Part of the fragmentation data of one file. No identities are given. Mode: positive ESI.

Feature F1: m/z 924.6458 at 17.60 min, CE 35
      m/z       int
 807.8074     0.408
 808.0066     0.922
 808.2061     1.000
 808.4057     0.750
 808.6054     0.429
 808.8055     0.219
 866.2258     0.167
 866.4257     0.238
 866.6257     0.231
 866.8261     0.190

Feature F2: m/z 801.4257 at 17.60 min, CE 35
      m/z       int
 748.0630     0.718
 748.2305     1.000
 748.3969     0.926
 748.5628     0.543
 762.5679     0.727
 762.7349     0.981
 762.9019     0.846
 763.0690     0.605
 773.5729     0.577
 773.7399     0.685

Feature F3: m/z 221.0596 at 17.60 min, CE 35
      m/z       int
  90.9767     0.052
 157.0172     0.051
 180.0331     0.407
 198.0435     1.000
 198.9690     0.056
 199.0639     0.091
 203.1065     0.111
 203.1178     0.062
 203.1431     0.065
 216.0542     0.206

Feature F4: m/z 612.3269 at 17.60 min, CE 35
      m/z       int
 524.0271     0.438
 558.9015     0.365
 559.1022     0.575
 559.3030     0.496
 559.5014     0.307
 574.0555     0.354
 583.8887     0.881
 584.0311     0.852
 584.1732     1.000
 604.8943     0.312

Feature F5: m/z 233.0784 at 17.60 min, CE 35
      m/z       int
 209.0483     0.262
 210.9504     0.358
 211.0811     0.205
 214.1072     0.263
 215.0652     1.000
 215.0901     0.313
 215.1067     0.269
 215.1424     0.219
 227.0588     0.176
 233.0767     0.219

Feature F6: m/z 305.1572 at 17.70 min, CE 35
      m/z       int
 175.0339     0.181
 203.0702     0.198
 217.1197     1.000
 263.0363     0.196
 276.8963     0.156
 277.0956     0.254
 281.8741     0.184
 287.1257     0.657
 288.1268     0.113
 305.1571     0.193

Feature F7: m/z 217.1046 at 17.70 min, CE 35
      m/z       int
  80.9480     0.175
 126.0913     0.387
 176.9718     0.620
 190.0023     0.080
 194.9824     0.260
 198.1123     1.000
 198.1486     0.161
 199.1161     0.148
 200.1280     0.574
 208.0139     0.243

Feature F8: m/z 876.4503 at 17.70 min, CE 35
      m/z       int
 577.2735     0.121
 677.8117     0.112
 731.8405     0.328
 732.3418     0.252
 732.8433     0.098
 808.8778     1.000
 809.3790     0.905
 809.8800     0.392
 810.3816     0.099
 841.4886     0.116

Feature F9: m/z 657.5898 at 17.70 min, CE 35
      m/z       int
 492.3030     0.129
 497.2952     0.078
 506.3004     0.318
 506.8018     0.185
 539.5878     1.000
 539.9217     0.912
 540.2555     0.430
 540.5897     0.138
 577.2759     0.135
 577.7762     0.068

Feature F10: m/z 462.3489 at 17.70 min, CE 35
      m/z       int
 210.1484     0.045
 245.1855     0.042
 337.2117     0.071
 340.2589     0.058
 389.8115     0.194
 390.3131     0.091
 444.3378     0.049
 453.3432     1.000
 453.8446     0.448
 454.3463     0.096

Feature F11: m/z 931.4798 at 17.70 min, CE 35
      m/z       int
 675.3022     0.606
 838.7819     0.313
 839.1164     0.411
 875.7939     0.304
 876.1274     0.439
 876.4622     0.327
 881.7972     0.673
 882.1309     1.000
 882.4647     0.723
 882.7986     0.349

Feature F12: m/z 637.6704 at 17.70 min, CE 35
      m/z       int
 239.1139     0.759
 522.7647     0.878
 523.2664     0.471
 618.3302     0.554
 618.4970     0.555
 620.9959     1.000
 621.1626     0.925
 621.3297     0.682
 622.9950     0.508
 623.1626     0.621
